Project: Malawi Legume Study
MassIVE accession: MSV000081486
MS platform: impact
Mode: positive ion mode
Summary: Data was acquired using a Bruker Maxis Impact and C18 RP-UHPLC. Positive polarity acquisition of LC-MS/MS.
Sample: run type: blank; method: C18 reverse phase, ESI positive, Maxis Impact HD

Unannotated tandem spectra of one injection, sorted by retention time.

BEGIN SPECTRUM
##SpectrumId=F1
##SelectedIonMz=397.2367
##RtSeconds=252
395.2225 <100>
397.2388 <97>
379.2294 <5>
381.2368 <5>
279.1280 <4>
395.1610 <4>
133.1033 <3>
199.0768 <3>
378.0096 <3>
99.0488 <2>
END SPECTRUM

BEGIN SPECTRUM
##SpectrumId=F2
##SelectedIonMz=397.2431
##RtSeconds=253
397.2386 <100>
395.2227 <71>
379.2215 <3>
217.1329 <2>
240.0668 <2>
263.1646 <2>
94.0304 <2>
322.2404 <2>
354.0978 <2>
391.9910 <2>
238.2154 <2>
254.9355 <2>
262.9953 <2>
136.0646 <2>
377.0201 <2>
243.1161 <2>
135.0471 <1>
175.1361 <1>
END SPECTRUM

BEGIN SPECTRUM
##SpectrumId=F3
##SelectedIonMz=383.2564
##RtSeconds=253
383.2581 <100>
381.2433 <67>
251.1236 <6>
181.0881 <6>
372.1207 <6>
295.1581 <6>
359.1898 <5>
284.1597 <5>
161.1351 <4>
275.2010 <4>
379.0794 <4>
381.1879 <4>
85.0190 <4>
219.0234 <4>
132.9672 <4>
149.0972 <4>
233.9577 <4>
250.1044 <4>
166.0954 <3>
178.0789 <3>
205.0452 <3>
239.0867 <3>
239.1260 <3>
248.9373 <3>
299.1509 <3>
318.0571 <3>
323.1832 <3>
353.0044 <3>
381.0307 <3>
123.0418 <3>
157.1237 <3>
162.1129 <3>
378.1802 <3>
193.9648 <3>
201.0463 <3>
329.0097 <3>
END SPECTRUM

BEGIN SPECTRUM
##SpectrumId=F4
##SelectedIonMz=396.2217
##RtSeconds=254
396.2242 <100>
379.2268 <9>
379.3189 <8>
378.2548 <7>
377.2239 <7>
394.2057 <6>
327.1468 <6>
343.7345 <4>
350.1948 <4>
380.2550 <4>
269.1101 <4>
281.0928 <4>
285.1030 <4>
123.0984 <4>
268.1206 <4>
335.1759 <4>
99.0378 <4>
231.0178 <4>
334.8954 <4>
95.0856 <4>
173.0114 <4>
193.0883 <4>
391.2305 <4>
275.0997 <3>
278.9648 <3>
212.0890 <3>
272.1799 <3>
367.1979 <3>
235.0294 <3>
243.1085 <3>
259.0865 <3>
393.0015 <3>
116.9983 <3>
123.0784 <3>
193.1210 <3>
231.1114 <3>
END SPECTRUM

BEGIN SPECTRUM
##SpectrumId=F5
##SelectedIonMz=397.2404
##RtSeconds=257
397.2361 <100>
395.2224 <77>
379.2307 <4>
259.1190 <2>
168.9143 <2>
321.1895 <2>
377.2114 <2>
224.1380 <2>
174.0503 <2>
325.0488 <2>
97.1001 <2>
143.1104 <2>
249.2541 <2>
394.9391 <2>
END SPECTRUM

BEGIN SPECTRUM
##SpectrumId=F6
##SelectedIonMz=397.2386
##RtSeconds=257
397.2387 <100>
395.2237 <68>
277.1340 <2>
379.2278 <1>
378.2296 <1>
395.1690 <1>
END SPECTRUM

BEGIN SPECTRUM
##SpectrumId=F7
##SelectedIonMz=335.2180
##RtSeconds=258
335.2190 <100>
333.2030 <44>
299.2065 <13>
277.2151 <8>
150.0661 <8>
312.1461 <7>
183.8786 <7>
199.0629 <6>
277.1854 <6>
276.7001 <6>
141.0475 <6>
213.0593 <6>
218.1112 <6>
333.1162 <6>
312.0045 <6>
219.1353 <5>
125.0188 <5>
277.1395 <5>
310.9364 <5>
149.0638 <5>
171.1165 <5>
275.0279 <5>
331.2218 <5>
183.0585 <4>
207.1158 <4>
117.0641 <4>
139.0571 <4>
163.0731 <4>
266.0836 <4>
317.2103 <4>
95.0841 <4>
164.1194 <4>
171.0192 <4>
178.0960 <4>
265.0723 <4>
311.1531 <4>
END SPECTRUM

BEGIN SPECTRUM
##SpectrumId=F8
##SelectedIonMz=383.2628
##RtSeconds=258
383.2628 <100>
381.2412 <60>
381.0211 <7>
239.1706 <7>
158.1532 <6>
381.1882 <6>
359.0547 <6>
321.0894 <6>
342.1261 <6>
301.0193 <5>
247.0989 <5>
381.1300 <5>
279.0398 <5>
289.1858 <5>
329.0849 <5>
331.0454 <5>
331.2105 <5>
95.0145 <5>
153.0549 <5>
340.9973 <5>
209.0742 <4>
226.0717 <4>
300.0304 <4>
334.9427 <4>
269.0982 <4>
197.0253 <4>
223.1337 <4>
327.1065 <4>
379.0331 <4>
238.1080 <4>
368.2734 <4>
150.0690 <4>
271.0376 <4>
343.0396 <4>
364.0415 <4>
125.0196 <4>
END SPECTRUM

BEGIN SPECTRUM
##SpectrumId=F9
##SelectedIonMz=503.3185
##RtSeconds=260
503.3199 <100>
201.0152 <7>
347.1229 <7>
226.0168 <6>
251.1242 <6>
467.3174 <6>
199.0097 <6>
279.1657 <6>
306.1818 <6>
331.1830 <6>
337.6530 <6>
343.2293 <5>
240.0971 <5>
387.1129 <5>
500.2133 <5>
97.0653 <5>
227.1230 <5>
278.1440 <5>
432.2065 <5>
468.5669 <5>
478.0087 <5>
486.8254 <5>
341.2132 <5>
415.2967 <5>
137.0925 <4>
173.0166 <4>
199.1499 <4>
210.9206 <4>
295.2033 <4>
357.1964 <4>
400.2810 <4>
403.1703 <4>
452.3078 <4>
487.2451 <4>
174.9811 <4>
223.1385 <4>
END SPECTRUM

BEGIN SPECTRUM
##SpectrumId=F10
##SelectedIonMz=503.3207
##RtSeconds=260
503.3201 <100>
494.3293 <4>
223.0186 <4>
416.2362 <4>
501.2573 <4>
329.1856 <3>
224.0971 <3>
136.0110 <3>
256.1885 <3>
337.1256 <3>
355.2107 <3>
294.9939 <3>
476.0170 <3>
214.0271 <3>
411.0227 <3>
419.1812 <3>
429.8476 <3>
500.1939 <3>
120.0312 <3>
216.9825 <3>
263.1151 <3>
161.0204 <3>
367.2123 <3>
485.2441 <3>
207.1423 <3>
286.0005 <3>
107.9630 <2>
167.0880 <2>
177.0457 <2>
250.1861 <2>
267.1085 <2>
274.1401 <2>
278.9225 <2>
291.2124 <2>
391.1354 <2>
477.1310 <2>
END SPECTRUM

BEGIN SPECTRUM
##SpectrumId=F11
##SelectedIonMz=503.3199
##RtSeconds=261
503.3198 <100>
254.1387 <4>
265.1534 <4>
351.1485 <3>
465.7987 <3>
298.1391 <3>
102.0985 <3>
327.1680 <3>
360.1953 <3>
429.2156 <3>
445.7397 <3>
289.0948 <3>
494.2419 <3>
137.1351 <3>
440.5114 <3>
441.0040 <3>
117.0924 <3>
363.1675 <3>
451.9539 <3>
143.0930 <3>
183.1238 <3>
254.1124 <2>
127.0354 <2>
430.2906 <2>
253.1214 <2>
271.1490 <2>
347.2457 <2>
478.1057 <2>
277.1444 <2>
300.9478 <2>
399.1220 <2>
424.3183 <2>
454.9844 <2>
249.1023 <2>
297.1432 <2>
325.2166 <2>
END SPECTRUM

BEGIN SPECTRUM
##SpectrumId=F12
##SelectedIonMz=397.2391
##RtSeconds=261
397.2380 <100>
395.2238 <62>
377.2166 <6>
221.0427 <2>
380.2296 <2>
263.1270 <2>
379.2272 <2>
315.1707 <2>
181.0145 <2>
367.3313 <2>
284.7047 <1>
337.2176 <1>
111.0819 <1>
172.9967 <1>
268.9327 <1>
385.4762 <1>
149.0641 <1>
237.0916 <1>
311.9417 <1>
325.1012 <1>
368.2859 <1>
380.1962 <1>
END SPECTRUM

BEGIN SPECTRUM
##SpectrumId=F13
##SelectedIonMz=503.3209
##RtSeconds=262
503.3204 <100>
169.0104 <2>
378.0277 <2>
120.0799 <2>
484.0097 <2>
447.0453 <2>
461.7164 <2>
403.1582 <2>
195.1012 <2>
98.9829 <2>
194.0580 <2>
159.1153 <1>
405.2043 <1>
474.0577 <1>
482.2625 <1>
357.7218 <1>
265.1263 <1>
377.0016 <1>
500.2372 <1>
501.1414 <1>
173.0105 <1>
269.1634 <1>
360.1605 <1>
446.0425 <1>
469.2487 <1>
484.2531 <1>
140.0623 <1>
238.1620 <1>
441.1866 <1>
131.0648 <1>
153.0525 <1>
337.1767 <1>
239.0467 <1>
292.3167 <1>
326.0228 <1>
480.0779 <1>
END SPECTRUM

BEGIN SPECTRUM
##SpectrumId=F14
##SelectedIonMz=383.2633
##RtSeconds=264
383.2590 <100>
381.2406 <57>
316.1213 <6>
295.1151 <5>
331.2112 <4>
245.1097 <4>
82.0719 <4>
315.1545 <4>
209.0878 <4>
257.1017 <4>
228.1151 <4>
228.9792 <4>
241.0737 <4>
306.0378 <4>
332.2161 <4>
144.0287 <3>
87.0458 <3>
359.2504 <3>
293.0717 <3>
295.1592 <3>
311.1917 <3>
81.0683 <3>
125.0581 <3>
195.0621 <3>
159.0540 <3>
169.0983 <3>
228.0487 <3>
288.1091 <3>
341.1959 <3>
367.1864 <3>
137.0572 <3>
259.0746 <3>
261.1095 <3>
279.1144 <3>
300.2015 <3>
337.1259 <3>
END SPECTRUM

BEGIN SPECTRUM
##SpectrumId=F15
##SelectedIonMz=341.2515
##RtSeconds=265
325.2561 <100>
341.2531 <93>
95.0154 <25>
339.1837 <16>
323.2356 <12>
77.0051 <11>
307.2440 <11>
159.0805 <10>
324.2448 <9>
79.0546 <8>
199.1139 <8>
339.2454 <7>
319.1203 <7>
84.9571 <7>
332.2263 <7>
255.1828 <6>
158.0814 <6>
161.0455 <6>
207.2071 <6>
147.0488 <6>
162.0200 <6>
276.1856 <6>
123.0623 <6>
145.0157 <6>
181.1021 <6>
154.0897 <5>
193.1370 <5>
219.2058 <5>
125.1310 <5>
283.1185 <5>
314.9249 <5>
93.0760 <5>
113.0803 <5>
257.0247 <5>
291.1918 <5>
84.0775 <5>
END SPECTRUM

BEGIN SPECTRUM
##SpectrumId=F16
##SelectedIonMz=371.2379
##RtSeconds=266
371.2366 <100>
337.2191 <59>
337.1914 <30>
137.0964 <27>
77.0044 <26>
369.0086 <20>
95.0131 <20>
355.2268 <19>
338.7162 <18>
369.2263 <18>
353.3023 <17>
159.0530 <16>
208.1027 <16>
109.0643 <15>
313.9409 <13>
243.9375 <13>
131.0919 <13>
113.0287 <12>
227.1195 <12>
96.0148 <12>
108.9520 <12>
216.8026 <12>
315.1685 <12>
183.1824 <11>
277.8580 <11>
356.3047 <11>
325.3081 <11>
81.0692 <11>
166.0721 <11>
204.9775 <10>
201.1362 <10>
187.1159 <10>
216.1086 <10>
369.1824 <10>
END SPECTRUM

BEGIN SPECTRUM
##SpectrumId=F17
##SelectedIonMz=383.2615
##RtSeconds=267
383.2589 <100>
381.2460 <75>
333.2088 <5>
123.0411 <4>
352.0243 <4>
151.0083 <3>
215.1407 <3>
376.2237 <3>
364.2473 <3>
104.0707 <3>
221.1575 <3>
247.0749 <3>
365.2466 <3>
381.1709 <3>
234.0797 <3>
161.0131 <3>
209.0133 <3>
310.9317 <3>
335.2056 <3>
360.2552 <3>
125.0233 <3>
315.2335 <3>
138.0463 <2>
237.1662 <2>
303.2186 <2>
379.1502 <2>
85.0277 <2>
154.9129 <2>
196.0711 <2>
223.1018 <2>
331.1146 <2>
141.0215 <2>
314.3371 <2>
325.0645 <2>
341.1704 <2>
351.0130 <2>
END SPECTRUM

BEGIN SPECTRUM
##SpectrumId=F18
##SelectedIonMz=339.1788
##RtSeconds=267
337.1072 <100>
337.2315 <23>
323.2455 <20>
337.1645 <20>
337.0598 <13>
95.0850 <8>
233.0655 <8>
143.0115 <7>
145.0681 <6>
81.0692 <5>
252.1557 <5>
123.0721 <5>
159.0895 <5>
207.1400 <5>
217.1120 <5>
305.2315 <5>
77.0046 <5>
289.1281 <5>
271.2094 <5>
150.0651 <4>
158.0726 <4>
193.1236 <4>
245.1599 <4>
249.1841 <4>
256.0588 <4>
301.0831 <4>
121.1020 <4>
137.0460 <4>
153.0069 <4>
135.1192 <4>
160.0429 <4>
175.0609 <4>
255.1233 <4>
263.2430 <4>
266.1700 <4>
277.1429 <4>
END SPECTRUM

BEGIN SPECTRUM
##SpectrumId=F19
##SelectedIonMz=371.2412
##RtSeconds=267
371.2423 <100>
77.0041 <31>
337.2190 <29>
95.0149 <11>
355.2288 <11>
337.1816 <9>
137.0600 <9>
279.1709 <9>
123.0825 <9>
267.1878 <9>
321.1775 <8>
190.9863 <8>
369.2247 <8>
353.2883 <8>
351.2106 <8>
361.0333 <8>
193.0964 <7>
352.2326 <7>
369.0843 <7>
356.3130 <7>
276.0161 <7>
215.0915 <7>
313.1877 <7>
349.0004 <6>
232.1506 <6>
245.9759 <6>
215.0243 <6>
237.1005 <6>
288.9789 <6>
330.2117 <6>
369.3440 <6>
171.0494 <6>
259.1978 <6>
348.0136 <6>
105.0687 <6>
314.1376 <6>
END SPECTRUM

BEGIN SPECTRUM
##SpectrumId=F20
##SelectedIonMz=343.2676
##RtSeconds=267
325.2575 <100>
95.0148 <61>
343.2655 <50>
326.2557 <25>
341.2514 <24>
81.0692 <20>
77.0038 <15>
95.0830 <13>
121.1035 <10>
273.1880 <10>
341.1879 <8>
307.2431 <7>
327.2769 <7>
131.0482 <7>
151.1514 <7>
287.2074 <7>
203.1449 <6>
173.1069 <6>
113.0253 <5>
128.9866 <5>
323.2439 <5>
231.1446 <5>
237.0053 <5>
153.0163 <4>
205.0175 <4>
279.0992 <4>
99.0443 <4>
187.1163 <4>
299.0934 <4>
149.0783 <4>
116.0103 <4>
263.2197 <4>
321.0102 <4>
327.1162 <4>
119.0386 <4>
165.0377 <4>
END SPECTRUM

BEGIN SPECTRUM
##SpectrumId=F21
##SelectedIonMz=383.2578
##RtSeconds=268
383.2573 <100>
381.2440 <31>
215.0220 <5>
367.2749 <4>
381.1866 <4>
165.0576 <3>
181.0838 <3>
227.1053 <3>
207.1072 <3>
341.0234 <3>
297.3303 <3>
356.9961 <3>
365.2927 <3>
87.0434 <3>
340.0004 <3>
125.0199 <3>
213.1281 <3>
244.1891 <3>
153.0879 <2>
133.1102 <2>
189.0155 <2>
202.9804 <2>
217.0140 <2>
256.0596 <2>
213.9577 <2>
232.9900 <2>
255.0761 <2>
289.1433 <2>
269.1062 <2>
364.1821 <2>
373.1435 <2>
281.1489 <2>
335.1875 <2>
195.0647 <2>
271.1243 <2>
319.2273 <2>
END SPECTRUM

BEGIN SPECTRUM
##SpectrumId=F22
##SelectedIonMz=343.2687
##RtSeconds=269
325.2553 <100>
343.2655 <49>
341.2504 <39>
95.0154 <35>
326.2554 <25>
113.0268 <16>
325.2191 <16>
77.0046 <16>
137.1343 <14>
307.2433 <12>
81.0691 <11>
323.1760 <10>
173.0949 <8>
245.1560 <8>
293.7311 <7>
96.0102 <7>
323.2442 <7>
326.0985 <7>
302.0211 <7>
181.1013 <7>
229.1594 <7>
164.0777 <6>
308.2404 <6>
324.2267 <6>
195.1225 <6>
283.1266 <6>
99.9896 <6>
191.0262 <6>
85.0247 <5>
243.0885 <5>
123.1174 <5>
147.0470 <5>
163.0762 <5>
84.9597 <5>
313.2009 <5>
171.0880 <5>
END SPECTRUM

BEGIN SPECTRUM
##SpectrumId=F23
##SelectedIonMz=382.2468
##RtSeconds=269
382.2497 <100>
379.0157 <26>
360.0447 <24>
160.8043 <19>
169.0952 <17>
349.2352 <17>
237.1433 <17>
147.8255 <16>
120.0790 <15>
169.1306 <15>
251.0498 <14>
305.1669 <14>
319.0697 <14>
371.1200 <14>
279.1502 <14>
339.1843 <14>
365.7336 <14>
122.0565 <13>
151.0744 <13>
354.2319 <13>
361.0741 <13>
87.0408 <13>
215.1046 <13>
268.9289 <13>
341.1612 <13>
84.9537 <12>
139.0372 <12>
195.0936 <12>
213.1514 <12>
310.0097 <12>
150.9732 <12>
179.0701 <12>
179.1044 <12>
249.1430 <12>
275.0792 <12>
349.0810 <12>
END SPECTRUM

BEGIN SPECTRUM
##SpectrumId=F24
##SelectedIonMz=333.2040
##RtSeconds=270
333.2074 <100>
313.2233 <9>
331.1877 <8>
225.1906 <7>
149.0601 <7>
299.2016 <6>
321.6683 <6>
105.0316 <6>
196.0885 <5>
325.1693 <5>
135.0787 <5>
81.0308 <5>
311.7032 <5>
139.0632 <4>
184.0998 <4>
240.1366 <4>
269.2358 <4>
137.1164 <4>
275.0945 <4>
303.1624 <4>
138.9867 <4>
169.0963 <4>
173.1296 <4>
226.8526 <4>
297.1273 <4>
193.1246 <4>
267.1164 <4>
276.2112 <4>
299.0055 <4>
315.1718 <4>
86.0975 <3>
95.0861 <3>
168.9491 <3>
259.1211 <3>
150.0664 <3>
254.1706 <3>
END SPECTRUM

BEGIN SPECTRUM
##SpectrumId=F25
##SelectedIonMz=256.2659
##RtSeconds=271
256.2674 <100>
240.2688 <42>
107.0880 <10>
95.0849 <9>
127.1077 <9>
161.1353 <7>
145.0387 <7>
99.0839 <7>
224.1528 <7>
170.9638 <7>
239.2089 <7>
186.9942 <7>
209.0948 <7>
95.0186 <6>
206.0623 <6>
237.1773 <6>
101.0979 <6>
199.1684 <6>
235.1613 <6>
239.1771 <6>
243.9840 <5>
83.0831 <5>
151.0763 <5>
202.1539 <5>
239.2399 <5>
81.0327 <5>
85.0316 <5>
155.1059 <5>
254.2572 <5>
205.0995 <4>
108.0946 <4>
177.1064 <4>
196.9962 <4>
203.1451 <4>
205.1426 <4>
214.0941 <4>
END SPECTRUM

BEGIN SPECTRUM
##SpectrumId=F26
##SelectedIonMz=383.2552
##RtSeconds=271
383.2593 <100>
381.2457 <93>
381.1795 <12>
119.0843 <6>
245.1097 <5>
269.1497 <5>
309.1256 <5>
331.2174 <5>
292.8301 <4>
324.1877 <4>
199.1560 <4>
350.0189 <4>
367.2738 <4>
325.0495 <4>
335.1667 <3>
370.0193 <3>
381.3496 <3>
225.1680 <3>
319.2161 <3>
123.1210 <3>
131.0856 <3>
142.0771 <3>
111.0006 <3>
151.0705 <3>
164.0775 <3>
272.3227 <3>
300.1577 <3>
353.2810 <3>
87.0447 <3>
179.0746 <3>
305.1057 <3>
356.9895 <3>
376.2070 <3>
99.9839 <3>
125.0615 <3>
133.0807 <3>
END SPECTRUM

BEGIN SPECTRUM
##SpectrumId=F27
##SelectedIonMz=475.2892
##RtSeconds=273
475.2905 <100>
357.2025 <10>
219.1410 <10>
429.2833 <9>
435.0937 <9>
289.0649 <7>
209.0868 <7>
243.0616 <6>
117.0805 <6>
121.0870 <6>
167.0602 <6>
168.9575 <6>
251.9819 <6>
307.1913 <6>
369.7068 <6>
417.9842 <6>
113.0584 <5>
291.2024 <5>
299.1663 <5>
403.6740 <5>
86.0597 <5>
222.0314 <5>
169.0831 <5>
201.0557 <5>
255.1544 <5>
430.2827 <5>
329.0301 <5>
81.0697 <4>
198.0398 <4>
278.1009 <4>
342.2542 <4>
372.2487 <4>
401.2969 <4>
473.2753 <4>
364.0634 <4>
468.0890 <4>
END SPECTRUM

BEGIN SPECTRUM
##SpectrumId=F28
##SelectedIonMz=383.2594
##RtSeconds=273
383.2617 <100>
381.2428 <57>
300.1331 <4>
365.2646 <4>
139.0361 <4>
138.0930 <4>
231.1829 <4>
367.2665 <3>
205.0815 <3>
381.1464 <3>
159.9199 <3>
344.1188 <3>
218.0775 <3>
219.1010 <3>
251.8949 <3>
253.1146 <3>
359.0976 <3>
177.0721 <3>
297.1601 <3>
349.2597 <3>
353.0966 <3>
365.1364 <3>
162.1161 <3>
237.1498 <3>
343.2204 <3>
372.0195 <3>
241.0774 <3>
241.9397 <3>
305.1396 <3>
333.9509 <3>
98.0823 <2>
147.1123 <2>
181.0433 <2>
192.8907 <2>
269.1420 <2>
158.0125 <2>
END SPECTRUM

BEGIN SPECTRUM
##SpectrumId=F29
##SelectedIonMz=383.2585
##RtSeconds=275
383.2592 <100>
381.2458 <59>
121.1022 <5>
259.0333 <3>
237.0971 <3>
381.1352 <3>
212.1343 <3>
287.1320 <2>
320.9873 <2>
323.1041 <2>
137.0655 <2>
207.0357 <2>
279.1481 <2>
261.0916 <2>
284.1789 <2>
324.2583 <2>
354.7468 <2>
287.1591 <2>
209.0594 <2>
193.0519 <2>
263.2465 <2>
336.1634 <2>
328.1986 <2>
213.0463 <2>
379.1828 <2>
180.0872 <2>
187.0313 <2>
303.2542 <2>
93.0723 <2>
197.0348 <2>
198.8729 <2>
255.0835 <2>
361.0341 <2>
364.1974 <2>
235.1169 <2>
301.2291 <2>
END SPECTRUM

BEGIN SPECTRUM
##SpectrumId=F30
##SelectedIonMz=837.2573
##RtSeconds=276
837.2604 <100>
365.1172 <20>
834.4597 <17>
201.0781 <12>
348.1333 <11>
688.1412 <11>
637.1865 <10>
702.8310 <10>
601.1935 <9>
827.8712 <9>
372.1812 <9>
132.1229 <8>
507.2655 <8>
660.5973 <8>
274.0883 <8>
379.8315 <8>
602.2122 <8>
86.0969 <7>
130.0617 <7>
183.1479 <7>
616.5820 <7>
446.7968 <7>
484.3384 <7>
623.0236 <7>
631.0395 <7>
226.0732 <7>
407.0364 <7>
685.0123 <7>
225.0879 <7>
235.1276 <7>
338.1947 <7>
516.0140 <7>
690.3911 <7>
263.0618 <6>
292.1403 <6>
368.1023 <6>
END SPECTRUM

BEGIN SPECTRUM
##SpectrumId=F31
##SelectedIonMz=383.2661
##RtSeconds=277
381.2444 <100>
381.1937 <7>
241.0681 <7>
317.9041 <6>
344.1012 <6>
255.2674 <6>
331.2200 <6>
224.1282 <6>
367.2645 <6>
330.1958 <6>
151.0760 <6>
169.0309 <6>
233.9493 <6>
109.1046 <6>
210.1084 <6>
143.0116 <5>
266.1175 <5>
289.1288 <5>
351.0353 <5>
121.0642 <5>
161.1341 <5>
183.0607 <5>
196.8614 <5>
175.0787 <5>
181.0412 <5>
207.0871 <5>
218.0748 <5>
269.2077 <5>
328.1381 <5>
139.0693 <4>
177.0875 <4>
205.9521 <4>
338.8701 <4>
349.1489 <4>
362.1839 <4>
113.0957 <4>
END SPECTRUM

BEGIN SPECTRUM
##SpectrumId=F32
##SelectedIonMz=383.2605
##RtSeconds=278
383.2583 <100>
381.2440 <54>
359.4178 <3>
95.0840 <3>
192.1876 <3>
365.2600 <3>
375.9674 <3>
177.0787 <2>
214.9897 <2>
93.0317 <2>
173.0513 <2>
183.0597 <2>
123.0830 <2>
199.0790 <2>
219.0884 <2>
351.0143 <2>
97.0826 <2>
381.6991 <2>
215.0664 <2>
223.2123 <2>
332.1695 <2>
204.0180 <2>
315.1181 <2>
326.1653 <2>
327.2513 <2>
381.3043 <2>
295.1490 <2>
365.2329 <2>
150.9750 <2>
212.1110 <2>
231.0219 <2>
313.9476 <2>
343.0633 <2>
381.1352 <2>
END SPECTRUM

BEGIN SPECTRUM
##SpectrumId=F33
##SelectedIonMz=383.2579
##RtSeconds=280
383.2593 <100>
381.2465 <39>
291.0128 <3>
381.1874 <3>
145.0697 <2>
305.1374 <2>
381.1211 <2>
191.1435 <2>
203.0314 <2>
297.1700 <2>
95.0102 <2>
123.0805 <2>
201.0366 <2>
349.0565 <2>
228.0225 <2>
246.9209 <2>
175.0332 <2>
219.1378 <2>
120.0318 <2>
278.1052 <2>
355.1389 <2>
158.9897 <2>
195.0552 <2>
252.2146 <2>
109.0634 <2>
139.0766 <2>
211.0747 <2>
177.0192 <1>
143.0028 <1>
221.0491 <1>
221.1477 <1>
366.2744 <1>
335.0920 <1>
191.0255 <1>
193.0796 <1>
199.9536 <1>
END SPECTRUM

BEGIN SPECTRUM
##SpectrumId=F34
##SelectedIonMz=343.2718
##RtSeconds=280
325.2563 <100>
240.2341 <67>
343.2708 <46>
95.0158 <43>
77.0035 <24>
326.2576 <21>
95.0849 <20>
341.2497 <17>
327.2650 <15>
323.2498 <11>
109.1000 <10>
83.0877 <10>
247.2428 <8>
81.0708 <7>
133.0356 <6>
135.1128 <6>
243.1803 <6>
187.1117 <6>
259.1110 <6>
315.1542 <5>
121.1016 <5>
125.1346 <5>
207.0545 <5>
285.2579 <5>
91.0542 <5>
200.1175 <5>
145.0697 <4>
127.1003 <4>
157.0707 <4>
188.1553 <4>
147.0347 <4>
163.0715 <4>
187.1406 <4>
99.0694 <4>
253.1845 <4>
83.0757 <4>
END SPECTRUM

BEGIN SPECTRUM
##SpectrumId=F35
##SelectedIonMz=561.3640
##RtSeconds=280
561.3624 <100>
548.4072 <6>
320.2575 <5>
321.1758 <5>
282.1739 <5>
184.0815 <5>
255.1022 <5>
467.5130 <5>
117.0962 <4>
271.1756 <4>
517.0367 <4>
179.0642 <4>
234.1515 <4>
305.0843 <4>
473.4875 <4>
513.0762 <4>
217.1528 <4>
226.1011 <4>
358.1368 <4>
253.1239 <4>
262.9429 <4>
385.1779 <4>
469.2130 <4>
507.3157 <4>
122.1402 <4>
323.7365 <4>
430.0019 <4>
470.2343 <4>
365.1718 <4>
394.1614 <4>
448.1941 <4>
463.1814 <4>
488.1344 <4>
133.1002 <3>
246.1391 <3>
306.1899 <3>
END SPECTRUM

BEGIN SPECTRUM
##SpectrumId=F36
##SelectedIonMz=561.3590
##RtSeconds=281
561.3605 <100>
133.1040 <5>
89.0628 <4>
559.3593 <3>
297.0194 <3>
150.0130 <3>
125.1038 <3>
331.1186 <3>
445.8799 <3>
387.1894 <3>
147.0470 <3>
366.4369 <3>
474.5511 <3>
373.1437 <2>
556.0333 <2>
384.2089 <2>
394.3250 <2>
122.9946 <2>
137.0895 <2>
143.0016 <2>
233.1794 <2>
271.1406 <2>
127.1120 <2>
480.6991 <2>
504.5803 <2>
505.6584 <2>
169.0214 <2>
255.0193 <2>
98.0562 <2>
230.9367 <2>
238.0392 <2>
369.1740 <2>
488.0209 <2>
551.6127 <2>
179.0239 <2>
231.0639 <2>
END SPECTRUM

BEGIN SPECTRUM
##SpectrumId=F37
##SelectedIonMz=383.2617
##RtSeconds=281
383.2609 <100>
381.2444 <72>
201.0415 <4>
381.1915 <4>
325.9568 <3>
363.2446 <3>
289.1405 <2>
304.1432 <2>
295.1642 <2>
329.0292 <2>
367.2440 <2>
276.1312 <2>
288.1181 <2>
123.0382 <2>
135.0793 <2>
291.1840 <2>
299.1453 <2>
353.1667 <2>
365.1800 <2>
285.1295 <2>
309.1749 <2>
157.1250 <2>
221.0816 <2>
242.2980 <2>
246.1609 <2>
261.1255 <2>
125.0535 <2>
308.0154 <2>
151.1457 <1>
191.1811 <1>
310.0480 <1>
END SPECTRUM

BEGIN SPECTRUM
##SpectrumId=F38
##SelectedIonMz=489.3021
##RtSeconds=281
489.3051 <100>
86.0948 <15>
469.0067 <13>
189.0711 <12>
157.1011 <12>
407.1234 <12>
145.0558 <11>
487.2433 <11>
217.0814 <10>
135.1136 <9>
181.1348 <9>
219.1401 <9>
359.0724 <9>
383.1786 <9>
369.1492 <9>
261.0588 <9>
367.1867 <9>
395.9643 <8>
441.0374 <8>
359.1913 <8>
248.0881 <8>
440.2033 <8>
189.1153 <7>
188.0535 <7>
342.0728 <7>
345.1208 <7>
472.2483 <7>
175.1440 <7>
270.0200 <7>
215.0225 <6>
225.0506 <6>
313.1786 <6>
356.7033 <6>
487.1986 <6>
121.0287 <6>
267.2725 <6>
END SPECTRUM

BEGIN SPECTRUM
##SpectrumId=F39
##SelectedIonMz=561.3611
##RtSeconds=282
561.3616 <100>
559.7415 <3>
265.1149 <2>
233.1124 <2>
545.1998 <2>
118.0007 <2>
392.2104 <2>
219.1279 <2>
191.0298 <2>
351.1267 <2>
511.0146 <2>
163.1470 <2>
410.1762 <2>
195.0993 <2>
485.2586 <2>
383.2634 <2>
438.2168 <2>
295.1012 <2>
429.1707 <2>
468.9963 <2>
255.1413 <2>
322.1120 <2>
360.7810 <2>
185.1374 <2>
209.1343 <2>
351.2155 <2>
357.2341 <2>
393.6594 <2>
413.2613 <2>
487.3158 <2>
175.0926 <1>
200.1264 <1>
236.0188 <1>
505.3062 <1>
277.1093 <1>
305.7028 <1>
END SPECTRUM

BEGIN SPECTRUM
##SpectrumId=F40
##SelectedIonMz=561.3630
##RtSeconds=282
561.3629 <100>
175.1364 <3>
401.2122 <3>
412.6988 <2>
276.1076 <2>
132.9672 <2>
340.0352 <2>
352.1970 <2>
426.1347 <2>
464.0741 <2>
487.0021 <2>
296.1695 <2>
513.2506 <2>
194.9342 <2>
329.1631 <2>
538.9952 <2>
84.0842 <2>
290.2775 <2>
380.1671 <2>
121.0997 <2>
213.0420 <2>
218.1272 <2>
529.3569 <2>
540.1972 <2>
230.2270 <1>
350.1348 <1>
512.0717 <1>
559.7143 <1>
379.2449 <1>
419.1944 <1>
429.2877 <1>
515.8287 <1>
541.3167 <1>
133.0858 <1>
307.0889 <1>
329.1916 <1>
END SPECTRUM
